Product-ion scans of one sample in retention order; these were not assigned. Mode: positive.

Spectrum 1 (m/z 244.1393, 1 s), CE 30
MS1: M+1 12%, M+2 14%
89.032 = 33
92.103 = 57
101.009 = 260
101.950 = 90
119.019 = 999
124.025 = 65
137.030 = 314
142.035 = 566
160.045 = 146
161.066 = 875
179.076 = 458
184.082 = 91

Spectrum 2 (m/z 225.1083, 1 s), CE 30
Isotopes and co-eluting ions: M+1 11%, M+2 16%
92.102 = 29
101.009 = 168
101.950 = 25
119.019 = 591
124.024 = 98
127.039 = 21
137.029 = 166
142.035 = 999
160.045 = 322
160.988 = 27
161.066 = 483
165.051 = 27
179.077 = 239
184.082 = 32

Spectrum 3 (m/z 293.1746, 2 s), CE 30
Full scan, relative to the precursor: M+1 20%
61.146 = 118
67.496 = 162
69.871 = 125
73.836 = 128
80.626 = 164
92.103 = 357
101.060 = 156
117.443 = 160
180.504 = 145
267.549 = 205
293.173 = 999

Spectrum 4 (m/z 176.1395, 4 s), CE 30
60.891 = 229
78.035 = 271
98.976 = 770
116.972 = 891
116.986 = 327
118.086 = 999
131.995 = 362
152.969 = 335
159.007 = 329

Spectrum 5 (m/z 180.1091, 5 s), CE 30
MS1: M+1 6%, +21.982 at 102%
55.736 = 125
59.061 = 999
61.016 = 135
69.722 = 153
70.558 = 148
107.259 = 139
115.752 = 149
121.496 = 136
147.757 = 158
178.331 = 143

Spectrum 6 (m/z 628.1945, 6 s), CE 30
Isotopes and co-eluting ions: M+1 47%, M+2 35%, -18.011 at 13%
54.043 = 514
92.101 = 999
92.106 = 871
202.870 = 640
482.502 = 818

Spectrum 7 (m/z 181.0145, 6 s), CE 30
56.966 = 34
62.993 = 23
89.055 = 21
92.104 = 32
98.976 = 999
116.973 = 146
116.986 = 669
123.081 = 32
134.996 = 269
139.988 = 45
140.002 = 41
140.991 = 70
153.007 = 36
158.012 = 63

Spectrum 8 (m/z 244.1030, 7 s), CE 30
100.887 = 38
101.009 = 287
119.019 = 953
124.024 = 62
137.030 = 331
142.035 = 715
143.055 = 45
160.046 = 171
161.028 = 53
161.066 = 999
179.039 = 54
179.076 = 435
179.978 = 40
184.082 = 97

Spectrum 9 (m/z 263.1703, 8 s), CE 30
80.897 = 290
90.992 = 256
113.131 = 268
119.019 = 377
161.066 = 999

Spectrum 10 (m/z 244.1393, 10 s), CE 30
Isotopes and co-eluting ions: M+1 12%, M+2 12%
62.046 = 42
92.106 = 45
101.009 = 277
119.019 = 999
124.025 = 65
137.029 = 258
142.035 = 631
160.045 = 155
161.066 = 890
179.076 = 432
184.082 = 55
190.119 = 43
210.875 = 39
214.198 = 45

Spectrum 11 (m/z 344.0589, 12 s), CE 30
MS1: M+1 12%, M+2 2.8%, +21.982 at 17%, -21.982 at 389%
52.899 = 43
92.104 = 87
152.032 = 531
170.042 = 968
215.016 = 777
326.080 = 83
344.058 = 999

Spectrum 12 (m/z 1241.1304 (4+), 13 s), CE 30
509.242 = 623
621.271 = 672
832.220 = 604
1128.778 = 705
1180.882 = 906
1728.739 = 999
2009.634 = 758
2836.950 = 820

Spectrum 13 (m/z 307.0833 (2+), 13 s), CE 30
76.040 = 162
84.045 = 421
97.029 = 166
104.108 = 125
130.050 = 402
164.081 = 133
178.008 = 138
191.040 = 999
192.025 = 195
194.187 = 126
211.235 = 115
249.524 = 137
272.073 = 121
289.006 = 329

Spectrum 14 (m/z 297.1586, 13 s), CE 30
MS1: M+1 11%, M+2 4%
59.061 = 999
92.103 = 17
239.106 = 302

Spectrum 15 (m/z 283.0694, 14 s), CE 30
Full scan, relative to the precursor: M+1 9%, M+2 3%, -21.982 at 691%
152.959 = 6
239.043 = 5
283.069 = 999

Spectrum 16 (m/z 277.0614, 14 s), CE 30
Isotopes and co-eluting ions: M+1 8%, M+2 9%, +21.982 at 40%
92.104 = 7
98.920 = 5
112.896 = 26
178.194 = 5
277.062 = 999

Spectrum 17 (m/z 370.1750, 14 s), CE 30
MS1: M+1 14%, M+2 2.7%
90.055 = 89
132.077 = 999

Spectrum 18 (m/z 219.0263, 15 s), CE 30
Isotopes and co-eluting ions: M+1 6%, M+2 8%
56.048 = 67
60.082 = 139
85.029 = 999
86.032 = 588
98.919 = 316
100.918 = 132
136.940 = 430
159.065 = 112
160.068 = 196
178.009 = 145
180.904 = 82
219.026 = 204

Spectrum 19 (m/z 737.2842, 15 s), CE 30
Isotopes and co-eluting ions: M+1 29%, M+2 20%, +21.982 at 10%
66.035 = 13
112.896 = 62
114.893 = 39
213.090 = 13
261.058 = 16
261.088 = 999
283.069 = 39
299.044 = 159
300.047 = 17
301.043 = 18
315.018 = 36
450.942 = 16
499.189 = 23

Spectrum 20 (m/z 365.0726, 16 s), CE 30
80.948 = 10
82.945 = 14
104.993 = 19
112.896 = 38
114.893 = 19
191.040 = 34
283.070 = 999

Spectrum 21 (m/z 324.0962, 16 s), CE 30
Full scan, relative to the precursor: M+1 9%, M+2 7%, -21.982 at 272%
283.070 = 999

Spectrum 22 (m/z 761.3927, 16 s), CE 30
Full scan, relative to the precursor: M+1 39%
92.102 = 61
112.896 = 382
114.893 = 147
122.109 = 52
146.924 = 55
299.044 = 383
300.047 = 60
301.040 = 101
315.016 = 154
421.247 = 49
672.070 = 61
761.391 = 999

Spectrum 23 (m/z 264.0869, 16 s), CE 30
80.948 = 172
82.946 = 202
92.101 = 160
96.922 = 45
98.919 = 846
104.993 = 131
127.095 = 52
128.018 = 42
134.019 = 128
143.944 = 47
164.930 = 450
264.085 = 999

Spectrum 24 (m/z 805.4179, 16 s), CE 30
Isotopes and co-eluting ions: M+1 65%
95.991 = 56
112.896 = 359
112.903 = 55
114.893 = 129
171.959 = 55
198.211 = 57
244.821 = 56
283.070 = 126
299.044 = 358
315.017 = 81
805.419 = 999

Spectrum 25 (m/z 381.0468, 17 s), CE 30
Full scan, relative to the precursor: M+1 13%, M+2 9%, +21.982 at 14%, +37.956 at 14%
98.919 = 15
283.070 = 35
299.044 = 999

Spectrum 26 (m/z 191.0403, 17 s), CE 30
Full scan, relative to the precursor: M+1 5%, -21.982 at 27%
62.983 = 28
114.893 = 6
149.023 = 16
150.014 = 7
173.030 = 160
191.040 = 999

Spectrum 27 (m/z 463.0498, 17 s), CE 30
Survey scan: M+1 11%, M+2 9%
92.103 = 12
96.922 = 12
98.919 = 26
135.003 = 18
283.070 = 62
299.043 = 999

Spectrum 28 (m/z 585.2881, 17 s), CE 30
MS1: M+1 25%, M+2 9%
65.029 = 31
65.032 = 42
65.070 = 14
73.949 = 14
92.104 = 17
102.092 = 39
112.896 = 31
114.893 = 51
167.920 = 15
207.014 = 31
262.843 = 23
270.300 = 16
299.043 = 25
585.288 = 999

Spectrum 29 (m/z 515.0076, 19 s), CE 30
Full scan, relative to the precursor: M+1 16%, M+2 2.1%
96.922 = 17
104.993 = 856
112.896 = 321
136.940 = 35
180.904 = 22
186.995 = 999
196.878 = 27
268.916 = 19
268.998 = 436
277.061 = 81
283.070 = 12
299.044 = 100
299.075 = 13
315.018 = 15

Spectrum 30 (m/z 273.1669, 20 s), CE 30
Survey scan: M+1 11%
62.092 = 14
114.893 = 105
116.891 = 22
122.029 = 14
191.040 = 137
191.077 = 51
198.876 = 27
273.167 = 999

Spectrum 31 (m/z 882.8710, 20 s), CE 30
76.945 = 334
99.013 = 411
99.072 = 474
207.050 = 462
299.044 = 999
436.740 = 460
544.174 = 466
644.628 = 544

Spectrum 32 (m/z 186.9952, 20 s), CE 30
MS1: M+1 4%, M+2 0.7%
104.993 = 999

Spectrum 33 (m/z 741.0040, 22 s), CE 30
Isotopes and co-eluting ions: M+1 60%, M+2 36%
77.083 = 527
78.962 = 446
92.005 = 588
92.101 = 529
92.107 = 498
133.834 = 560
299.044 = 999
315.017 = 699
411.267 = 532

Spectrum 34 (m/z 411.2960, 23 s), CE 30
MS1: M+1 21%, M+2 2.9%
92.101 = 20
104.993 = 42
105.020 = 14
241.155 = 16
247.004 = 19
352.223 = 999
352.268 = 33

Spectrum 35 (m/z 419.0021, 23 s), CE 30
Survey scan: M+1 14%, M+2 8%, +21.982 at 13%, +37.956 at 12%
71.946 = 81
92.105 = 263
98.919 = 93
104.993 = 89
112.896 = 160
114.893 = 139
125.848 = 83
135.081 = 95
166.183 = 87
182.231 = 86
209.119 = 116
212.853 = 92
283.069 = 123
299.043 = 999

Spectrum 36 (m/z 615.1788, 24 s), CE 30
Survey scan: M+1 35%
144.942 = 5
155.918 = 5
252.314 = 6
311.112 = 6
497.153 = 12
556.166 = 159
615.179 = 999

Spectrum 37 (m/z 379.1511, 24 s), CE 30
65.939 = 668
92.104 = 793
112.038 = 628
151.806 = 648
320.160 = 999
353.151 = 779
373.664 = 690

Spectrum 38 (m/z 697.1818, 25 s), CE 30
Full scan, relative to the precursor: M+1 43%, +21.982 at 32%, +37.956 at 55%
56.915 = 134
69.085 = 117
83.030 = 130
92.100 = 281
92.106 = 282
112.897 = 162
135.894 = 137
338.345 = 172
619.146 = 240
637.163 = 999

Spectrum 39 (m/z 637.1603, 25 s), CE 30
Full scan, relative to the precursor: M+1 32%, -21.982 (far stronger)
92.103 = 863
107.135 = 369
150.777 = 363
158.505 = 322
637.160 = 999

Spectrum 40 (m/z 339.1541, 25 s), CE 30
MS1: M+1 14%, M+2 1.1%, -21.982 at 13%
54.067 = 29
62.983 = 999
67.933 = 32
92.103 = 53
283.091 = 66
331.854 = 52
339.153 = 551

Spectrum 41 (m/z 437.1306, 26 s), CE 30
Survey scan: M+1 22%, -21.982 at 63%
78.956 = 958
92.104 = 390
107.972 = 340
142.948 = 610
175.202 = 369
355.128 = 999

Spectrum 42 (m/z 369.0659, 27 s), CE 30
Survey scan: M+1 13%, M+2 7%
104.993 = 226
120.967 = 999
149.127 = 165
205.060 = 499

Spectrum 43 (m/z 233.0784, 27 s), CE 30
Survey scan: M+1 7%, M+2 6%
52.960 = 148
76.022 = 204
90.080 = 159
92.104 = 221
105.141 = 157
113.084 = 171
130.086 = 999
233.079 = 272

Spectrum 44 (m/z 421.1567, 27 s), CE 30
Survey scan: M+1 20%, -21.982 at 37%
60.090 = 341
62.983 = 999
68.910 = 372
143.990 = 503
339.153 = 780
347.264 = 433

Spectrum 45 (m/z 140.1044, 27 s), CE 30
56.966 = 132
72.948 = 94
74.097 = 985
98.976 = 999
98.985 = 747
111.066 = 347
112.075 = 258
114.089 = 179
116.972 = 437
116.986 = 660
133.823 = 91
134.996 = 345
140.105 = 516

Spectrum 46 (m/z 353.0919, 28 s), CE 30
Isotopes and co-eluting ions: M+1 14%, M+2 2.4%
92.104 = 183
104.993 = 831
147.125 = 86
189.086 = 999

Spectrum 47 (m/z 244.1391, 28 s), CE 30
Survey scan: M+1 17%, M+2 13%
55.028 = 49
101.009 = 201
119.019 = 999
124.024 = 79
137.029 = 326
142.035 = 679
143.055 = 56
160.045 = 159
161.066 = 947
163.045 = 48
179.076 = 422
184.082 = 66
203.053 = 167
235.893 = 47

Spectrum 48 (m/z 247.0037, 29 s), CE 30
82.945 = 362
98.985 = 180
104.993 = 999
127.930 = 93
164.930 = 300
229.108 = 105

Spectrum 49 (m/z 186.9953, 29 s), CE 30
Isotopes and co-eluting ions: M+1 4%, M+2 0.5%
98.985 = 55
104.993 = 999
140.994 = 35

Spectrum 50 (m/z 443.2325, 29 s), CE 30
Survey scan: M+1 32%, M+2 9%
50.917 = 33
114.893 = 45
443.233 = 999

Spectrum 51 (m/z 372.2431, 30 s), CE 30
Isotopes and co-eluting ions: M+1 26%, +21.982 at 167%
68.064 = 79
123.102 = 86
131.627 = 77
151.371 = 84
172.631 = 85
191.593 = 80
192.656 = 76
247.437 = 80
372.243 = 999

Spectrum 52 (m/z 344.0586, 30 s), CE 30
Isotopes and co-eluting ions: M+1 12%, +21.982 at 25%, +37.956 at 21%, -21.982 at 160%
92.105 = 315
107.049 = 287
120.050 = 251
152.032 = 608
170.042 = 790
215.017 = 836
253.239 = 271
344.058 = 999

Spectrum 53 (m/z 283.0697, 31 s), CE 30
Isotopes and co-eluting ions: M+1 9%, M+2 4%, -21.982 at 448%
71.057 = 16
104.992 = 19
148.194 = 20
223.064 = 19
280.997 = 19
283.070 = 999

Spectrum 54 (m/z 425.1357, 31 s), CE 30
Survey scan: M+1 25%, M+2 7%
92.100 = 469
92.105 = 340
96.922 = 519
276.945 = 328
314.072 = 321
353.224 = 257
425.134 = 999

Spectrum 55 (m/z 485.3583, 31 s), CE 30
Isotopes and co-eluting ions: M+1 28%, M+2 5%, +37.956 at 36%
54.083 = 102
56.054 = 92
92.101 = 265
92.106 = 151
102.092 = 799
184.171 = 547
209.117 = 160
302.195 = 128
309.098 = 123
485.357 = 999

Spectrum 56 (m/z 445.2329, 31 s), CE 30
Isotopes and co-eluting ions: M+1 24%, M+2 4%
59.061 = 999
92.104 = 36
161.074 = 30
163.017 = 27
303.250 = 31

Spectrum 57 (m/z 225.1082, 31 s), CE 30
57.071 = 43
101.009 = 137
117.135 = 34
119.019 = 627
124.024 = 121
137.030 = 215
142.035 = 999
160.045 = 222
161.066 = 474
164.929 = 35
165.051 = 41
174.967 = 32
179.075 = 157
210.125 = 44

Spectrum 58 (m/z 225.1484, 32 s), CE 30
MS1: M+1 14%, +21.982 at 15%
57.071 = 11
101.009 = 21
109.065 = 7
119.019 = 82
124.024 = 15
127.039 = 6
137.029 = 33
142.035 = 144
160.045 = 42
161.066 = 64
179.076 = 32
184.082 = 6
210.125 = 8
225.148 = 999

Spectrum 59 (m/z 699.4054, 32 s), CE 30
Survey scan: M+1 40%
68.927 = 474
92.103 = 999
117.083 = 545
123.118 = 741
166.159 = 501
189.812 = 491
284.184 = 926
302.182 = 578
447.425 = 521
625.357 = 599
661.776 = 665

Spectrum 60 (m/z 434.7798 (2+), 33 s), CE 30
81.070 = 102
92.106 = 134
102.092 = 885
109.184 = 92
119.304 = 98
123.117 = 417
123.743 = 92
126.887 = 93
202.108 = 402
230.789 = 121
334.728 = 999
434.780 = 330
485.286 = 299
665.066 = 96

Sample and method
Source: Homo sapiens
Mass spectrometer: Thermo Q Exactive Orbitrap
Material: cultured CD34+-derived reticulocytes
Extract: MeOH:MeCN:H2O (5:3:2)
Method: lipidomics, positive mode
Study: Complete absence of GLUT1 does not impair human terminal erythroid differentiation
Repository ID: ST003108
